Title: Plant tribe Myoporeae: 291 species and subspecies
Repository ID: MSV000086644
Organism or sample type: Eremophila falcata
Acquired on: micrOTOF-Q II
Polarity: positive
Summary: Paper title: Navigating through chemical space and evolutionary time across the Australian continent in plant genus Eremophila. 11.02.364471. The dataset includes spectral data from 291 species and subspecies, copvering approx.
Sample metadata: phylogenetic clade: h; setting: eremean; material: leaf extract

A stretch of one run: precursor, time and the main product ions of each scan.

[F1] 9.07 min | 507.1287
TALL	345.1000
MEDIUM	177.0522; 346.0967
SHORT	131.0469; 167.1343; 191.1847; 347.1043; 416.4850; 445.2109; 455.5086; 493.1911

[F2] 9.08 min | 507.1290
TALL	345.0984
MEDIUM	177.0554; 346.0984
SHORT	149.0911; 175.1336; 219.1724

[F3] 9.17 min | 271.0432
TALL	93.0717; 105.0326; 153.0172
MEDIUM	83.0507; 95.0840; 107.0471; 121.0658; 145.1031; 157.0652; 159.1184; 171.1221

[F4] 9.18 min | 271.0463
TALL	83.0534; 93.0702; 105.0327
MEDIUM	65.0354; 77.0389; 91.0529; 95.0901; 103.0500; 107.0786; 109.1179; 119.0521; 123.1637; 145.0336; 149.0897; 153.0134; 154.0268; 159.1142; 171.0803; 171.1190; 193.1149; 229.0425

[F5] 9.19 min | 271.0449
TALL	93.0694; 105.0323; 153.0253
MEDIUM	77.0378; 79.0535; 91.0572; 97.0602; 103.0555; 105.0698; 107.0814; 121.0671; 145.0287; 147.1178; 159.1286; 161.1255; 171.0751; 189.1574; 211.1082

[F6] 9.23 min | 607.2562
TALL	177.0545
MEDIUM	178.0563; 209.1518; 339.1024
SHORT	97.0246; 131.0691; 149.0629; 171.0810; 175.1319; 179.0641; 210.1569; 243.1745; 269.1780; 301.0619; 315.2022; 321.1008; 340.1384; 524.2474

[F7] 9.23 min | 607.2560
TALL	177.0552
MEDIUM	178.0587; 209.1521
SHORT	97.0283; 104.0822; 121.0689; 131.0438; 145.0313; 145.0771; 177.1427; 210.1570; 233.1491; 249.0794; 269.1703; 271.0432; 301.0708; 321.0734; 339.1071; 445.2645; 561.8359

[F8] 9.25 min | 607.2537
TALL	177.0557
MEDIUM	97.0276; 145.0316; 178.0540; 209.1547; 339.1023
SHORT	147.0446; 151.1159; 195.0586; 210.1535; 249.1409; 269.1801; 301.0630; 321.0994; 366.1042

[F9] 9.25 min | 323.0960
TALL	177.0537
MEDIUM	145.0262; 178.0600
SHORT	105.0695; 117.0335; 121.0953; 131.0842; 137.0612; 145.0991; 182.0945; 231.0617

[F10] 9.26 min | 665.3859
TALL	315.1962
MEDIUM	297.1911; 316.2007
SHORT	141.9699; 163.1517; 167.0755; 177.0580; 177.1004; 185.1091; 205.0869; 206.1060; 215.1313; 285.1911; 286.2023; 287.1976; 289.2291; 298.1835; 315.2848; 325.2678; 339.0117; 433.6823; 594.3273

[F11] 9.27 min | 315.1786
TALL	175.0750; 177.0912; 185.0947; 241.1233; 297.1831
MEDIUM	69.0712; 107.0910; 109.1016; 147.0793; 159.0777; 171.0894; 173.0954; 187.0751; 189.0870; 199.1090; 201.1241; 203.1027; 205.0850; 211.1153; 213.1255; 225.1261; 226.0999; 227.1031; 227.1419; 229.1259; 237.1269; 243.1703; 255.1744

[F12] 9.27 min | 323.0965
TALL	177.0561
MEDIUM	145.0276; 178.0560

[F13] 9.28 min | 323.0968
TALL	177.0546
MEDIUM	145.0277; 178.0575

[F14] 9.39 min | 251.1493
TALL	119.0850; 131.0836; 145.1001
MEDIUM	67.0542; 69.0690; 79.0560; 81.0693; 91.0539; 93.0695; 95.0869; 105.0699; 107.0843; 109.1037; 117.0687; 121.0997; 131.0510; 132.0892; 133.0999; 135.0789; 135.1074; 137.0955; 145.0672; 147.1133; 157.1022; 159.1199; 163.1111; 187.1473; 193.1218

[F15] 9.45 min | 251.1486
TALL	131.0860; 145.1005
MEDIUM	67.0541; 69.0704; 81.0704; 91.0542; 93.0692; 95.0849; 105.0714; 107.0859; 109.1012; 117.0701; 119.0858; 121.1019; 131.0510; 133.1006; 137.0937; 145.0687; 146.1055; 147.1199; 159.0803; 159.1160; 175.1113; 187.1506; 193.1233
SHORT	79.0539; 129.0690; 173.1317

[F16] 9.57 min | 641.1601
TALL	177.0531
MEDIUM	178.0570; 303.0911; 339.0996
SHORT	163.0383; 195.0614; 303.0330; 304.1394; 635.2120

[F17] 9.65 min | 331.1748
TALL	159.0806; 171.0817; 189.0928; 199.1091; 213.1241; 225.1275; 298.0477; 316.0541
MEDIUM	160.0844; 173.0979; 175.0747; 177.0893; 183.0775; 185.0957; 187.0782; 198.1020; 201.1216; 211.1113; 212.1128; 227.1386; 231.1444; 237.1284; 239.1486; 255.1360; 256.1409; 270.0530; 270.0883; 281.1846

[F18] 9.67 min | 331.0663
TALL	159.0810; 225.1274; 316.0569
MEDIUM	145.0675; 161.0941; 171.0782; 173.0910; 175.0760; 185.0982; 187.1143; 189.0864; 199.1072; 211.1115; 211.1450; 212.1146; 213.0879; 213.1251; 227.1434; 237.1319; 239.1347; 243.1591; 253.1651; 255.1378; 270.0533; 281.1882; 285.2042; 298.0490; 317.0668

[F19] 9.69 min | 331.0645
TALL	316.0565
MEDIUM	159.0797; 171.0805; 173.0961; 175.0747; 177.0921; 185.0942; 189.0887; 197.0962; 199.1184; 211.1122; 213.1277; 225.1278; 227.1412; 237.1216; 239.1455; 241.1250; 243.1359; 255.1280; 257.1182; 270.0474; 281.1907; 298.0414; 317.0659
SHORT	187.1077; 253.1543; 269.1812; 297.1722

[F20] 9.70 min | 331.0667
TALL	316.0571
MEDIUM	159.0793; 173.0979; 189.0909; 213.1228; 298.0502; 317.0614
SHORT	81.0676; 161.0929; 171.0816; 175.0705; 177.0994; 183.0882; 191.0740; 197.0989; 199.1087; 201.1251; 203.0986; 211.1105; 217.1163; 225.1323; 227.1525; 239.1417; 255.1308; 255.1794; 267.1708; 270.0548; 281.1898

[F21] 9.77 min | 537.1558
TALL	105.0340; 249.0744
MEDIUM	106.0367; 121.0648; 123.0448; 127.0363; 131.0480; 149.0605; 267.0879
SHORT	81.0349; 85.0264; 97.0277; 103.0522; 109.0302; 145.0521; 150.0608; 250.0776; 253.0856; 268.0893; 277.0734; 397.1153

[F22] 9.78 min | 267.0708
TALL	105.0334
MEDIUM	77.0386; 79.0541; 85.0249; 95.0860; 105.0640; 119.0813; 123.0443; 143.0830; 145.0999; 147.1208; 157.0982; 157.1251; 171.1223; 199.1479; 213.1608
SHORT	67.0546; 73.0302; 81.0324; 81.0685; 91.0537; 93.0677; 106.0407; 109.1025; 133.1017; 159.1222; 161.1306; 185.1318

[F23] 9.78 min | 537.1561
TALL	105.0334; 249.0747
MEDIUM	121.0643; 123.0443; 127.0385; 131.0492; 149.0602; 250.0782; 267.0841
SHORT	81.0329; 85.0269; 97.0290; 103.0528; 106.0383; 109.0290; 145.0500; 253.0819; 268.0903

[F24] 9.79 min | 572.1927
TALL	105.0331; 131.0480; 149.0602; 249.0730; 253.0837; 267.0876
MEDIUM	103.0556; 106.0369; 121.0627; 123.0434; 127.0403; 145.0481; 254.0901
SHORT	109.0288; 132.0520; 150.0645; 231.0787; 250.0854; 268.0970; 271.1064; 272.0938; 353.0941

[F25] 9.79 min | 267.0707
TALL	105.0330
MEDIUM	79.0539; 81.0340; 93.0710; 106.0377; 123.0431; 145.0980; 213.1598
SHORT	69.0314; 69.0741; 77.0366; 81.0665; 85.0267; 95.0854; 97.0271; 99.0465; 109.0323; 119.0898; 135.1280; 142.0740; 147.1160; 157.0987; 161.1338; 171.1182; 173.1057; 187.1418; 189.1617; 211.1387

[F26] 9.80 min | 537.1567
TALL	105.0335; 249.0756
MEDIUM	121.0652; 123.0438; 127.0381; 131.0483; 149.0620; 267.0871
SHORT	77.0374; 85.0276; 97.0296; 103.0530; 106.0363; 109.0278; 145.0483; 250.0813; 253.0848; 268.0937

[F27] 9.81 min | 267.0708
TALL	105.0348
MEDIUM	77.0391; 81.0331; 85.0273; 106.0351; 107.0867; 123.0448
SHORT	69.0325; 79.0551; 81.0686; 95.0495; 95.0841; 99.0441; 109.0355; 109.1095; 119.0866; 121.1069; 123.1297; 143.0825; 157.1005; 159.1182; 175.1498; 185.1254; 187.1417; 201.1735; 211.1703; 213.1663; 226.1757

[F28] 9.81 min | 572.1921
TALL	105.0346; 131.0501; 149.0584; 249.0764; 253.0858; 267.0889
MEDIUM	97.0308; 103.0544; 106.0387; 121.0633; 123.0463; 127.0396; 132.0546; 250.0811; 254.0888; 268.0905
SHORT	77.0357; 122.0673; 145.0410; 145.0649; 148.0682; 150.0652; 207.0596; 231.0664; 249.2360; 271.0894; 295.0858; 397.1283

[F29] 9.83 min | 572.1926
TALL	105.0332; 131.0489; 149.0618; 249.0747; 253.0847; 267.0876
MEDIUM	103.0581; 106.0340; 121.0656; 127.0377; 132.0560; 150.0600; 250.0774; 254.0895; 268.0883; 271.0962
SHORT	77.0374; 93.0709; 97.0277; 104.0804; 123.0456; 145.0481; 165.0401; 177.0520; 211.1366; 271.1461; 373.1691; 397.1204

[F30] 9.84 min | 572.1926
TALL	105.0347; 131.0473; 149.0611; 249.0753; 253.0866; 267.0853
MEDIUM	97.0270; 103.0565; 121.0638; 123.0459; 127.0386; 250.0814; 254.0888
SHORT	93.0695; 94.0973; 106.0366; 109.0262; 123.0787; 132.0511; 145.0494; 195.0638; 215.0667; 231.0611; 255.1216; 268.0902; 271.0934; 379.1180; 519.1526
